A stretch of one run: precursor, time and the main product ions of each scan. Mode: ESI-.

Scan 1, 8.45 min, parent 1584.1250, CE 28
255.233 83
279.233 100
303.234 65
742.541 45
766.541 48
767.545 36
802.563 33
803.565 29
826.561 35
827.565 33

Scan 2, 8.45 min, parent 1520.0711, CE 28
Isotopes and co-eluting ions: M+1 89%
140.012 4
196.038 3
229.196 2
255.233 40
283.243 12
327.234 19
452.279 4
762.509 100
763.511 10
1520.072 3

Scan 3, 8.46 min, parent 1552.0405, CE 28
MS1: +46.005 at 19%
255.233 53
281.249 53
282.252 14
283.242 26
300.953 14
327.234 48
762.509 93
763.512 84
788.525 90
789.528 100

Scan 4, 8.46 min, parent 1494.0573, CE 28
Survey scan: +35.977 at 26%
140.012 7
255.233 54
256.236 14
283.244 16
300.947 8
327.233 26
328.236 8
762.508 95
763.512 100
764.511 10

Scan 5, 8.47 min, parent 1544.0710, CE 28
140.012 2
196.038 2
255.233 33
283.243 11
300.976 4
327.233 17
452.278 4
762.348 3
762.509 100
763.511 10

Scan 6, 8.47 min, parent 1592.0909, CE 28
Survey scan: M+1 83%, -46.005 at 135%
152.996 36
283.265 88
284.269 4
327.234 7
419.258 16
437.268 10
747.498 11
834.531 100
835.534 12

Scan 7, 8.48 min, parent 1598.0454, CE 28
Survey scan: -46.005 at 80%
152.996 48
283.265 100
284.269 23
300.945 7
300.984 9
327.235 7
419.257 14
437.269 9
834.529 67
835.536 67

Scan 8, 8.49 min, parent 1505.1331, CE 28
168.043 48
212.791 9
255.233 15
279.233 17
281.249 18
282.252 6
687.545 100
688.549 80
747.556 30
748.566 27

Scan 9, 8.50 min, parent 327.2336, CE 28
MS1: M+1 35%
56.901 35
132.899 33
217.244 67
247.100 41
275.941 37
281.249 75
283.243 100
288.704 41
300.960 50

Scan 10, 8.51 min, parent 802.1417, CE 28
168.044 3
212.892 2
224.069 2
255.233 36
279.234 100
480.312 2
742.541 49
743.545 2

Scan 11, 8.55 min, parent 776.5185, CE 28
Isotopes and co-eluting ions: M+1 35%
78.959 13
253.217 27
255.234 15
269.249 100
279.234 14
280.236 22
281.241 16
283.239 18
327.234 50
716.520 11

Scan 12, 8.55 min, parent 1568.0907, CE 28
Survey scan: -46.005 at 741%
152.996 36
283.265 94
284.267 4
300.948 6
303.233 17
419.258 18
437.268 10
723.498 11
810.531 100
811.536 12

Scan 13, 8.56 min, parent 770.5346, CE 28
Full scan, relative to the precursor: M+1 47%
78.959 7
255.233 21
256.237 6
279.234 100
280.237 12
283.265 24
300.958 14
305.250 14
306.251 17
307.257 10

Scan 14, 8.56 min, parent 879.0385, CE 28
78.959 8
168.043 9
224.070 8
283.268 80
284.272 11
327.234 41
328.237 8
508.341 6
818.573 100
819.576 50

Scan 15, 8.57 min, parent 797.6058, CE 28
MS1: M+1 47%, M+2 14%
78.959 2
168.043 4
241.218 34
242.222 2
288.293 100
289.296 6
300.957 3
737.585 37
738.588 5
797.608 6

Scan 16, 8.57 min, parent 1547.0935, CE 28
255.233 23
279.233 12
281.249 43
303.234 53
738.510 12
762.509 13
763.512 19
764.524 100
765.525 7
790.534 7

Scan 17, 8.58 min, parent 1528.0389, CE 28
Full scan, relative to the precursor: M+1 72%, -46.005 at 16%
255.233 49
281.251 38
300.964 25
303.234 48
327.233 21
738.513 25
762.507 100
763.511 18
764.523 87
788.526 36

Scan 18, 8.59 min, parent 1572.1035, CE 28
255.233 59
256.237 12
259.243 9
279.233 17
281.249 9
303.234 77
304.237 23
738.509 100
739.512 77
740.521 17

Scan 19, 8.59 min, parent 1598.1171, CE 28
255.234 8
281.249 30
283.267 7
301.219 5
303.234 41
762.509 6
763.513 9
764.524 100
765.529 8
1598.113 6

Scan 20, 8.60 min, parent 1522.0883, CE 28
253.216 30
255.233 56
279.233 100
281.248 34
303.234 42
714.510 21
738.508 41
739.512 42
740.527 38
764.521 32

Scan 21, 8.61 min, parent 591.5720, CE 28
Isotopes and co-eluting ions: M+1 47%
147.891 1
147.903 1
591.573 100

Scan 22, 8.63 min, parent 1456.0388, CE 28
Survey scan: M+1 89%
140.012 4
255.233 19
279.233 100
280.236 5
281.249 21
305.249 3
714.509 41
715.512 5
740.525 48
741.527 6

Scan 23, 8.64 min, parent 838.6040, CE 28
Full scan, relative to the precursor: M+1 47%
78.959 50
152.996 64
283.265 83
284.268 65
285.271 20
303.234 100
309.281 13
329.251 15
751.519 26
778.577 90

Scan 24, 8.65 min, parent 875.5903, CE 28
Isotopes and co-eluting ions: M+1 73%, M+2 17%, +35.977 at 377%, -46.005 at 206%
78.959 3
79.957 73
80.965 65
183.030 5
241.012 3
279.232 5
281.250 3
283.264 6
297.281 4
875.586 100

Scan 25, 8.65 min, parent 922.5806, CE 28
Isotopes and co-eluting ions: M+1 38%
68.995 36
78.959 4
89.024 6
112.986 100
152.996 6
283.268 35
300.965 12
327.234 17
790.544 5
922.588 68

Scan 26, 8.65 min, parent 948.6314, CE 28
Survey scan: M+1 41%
68.995 13
78.958 10
112.986 50
152.996 17
283.265 68
300.940 6
300.981 10
303.234 38
419.257 11
948.632 100

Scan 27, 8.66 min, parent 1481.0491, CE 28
255.232 29
279.233 66
281.248 28
300.958 84
303.233 98
305.249 43
714.509 29
722.515 100
740.526 54
748.522 28

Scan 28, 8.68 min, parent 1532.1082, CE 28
196.038 6
259.244 9
300.975 6
303.234 91
304.237 25
418.274 7
436.283 17
437.287 6
722.514 100
723.516 84

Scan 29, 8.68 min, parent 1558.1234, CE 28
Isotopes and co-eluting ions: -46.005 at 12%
196.038 4
259.244 4
303.234 36
329.250 28
436.282 6
462.298 7
722.513 8
748.530 100
749.531 9
1558.109 5

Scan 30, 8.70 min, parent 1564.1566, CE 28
168.043 4
255.233 38
256.237 10
281.249 100
282.252 27
480.309 3
744.556 35
745.560 30
804.577 31
805.580 30

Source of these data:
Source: Mus musculus
Instrument: Thermo Q Exactive HF hybrid Orbitrap
Preparation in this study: Liver homogenised in PBS, SPLASH internal standards, Bligh-Dyer extraction, resuspended in methanol:chloroform 9:1; Vanquish UHPLC with Q Exactive HF, data-dependent acquisition, positive and negative ESI.
Material: liver
Medium: standard chow diet
Dataset: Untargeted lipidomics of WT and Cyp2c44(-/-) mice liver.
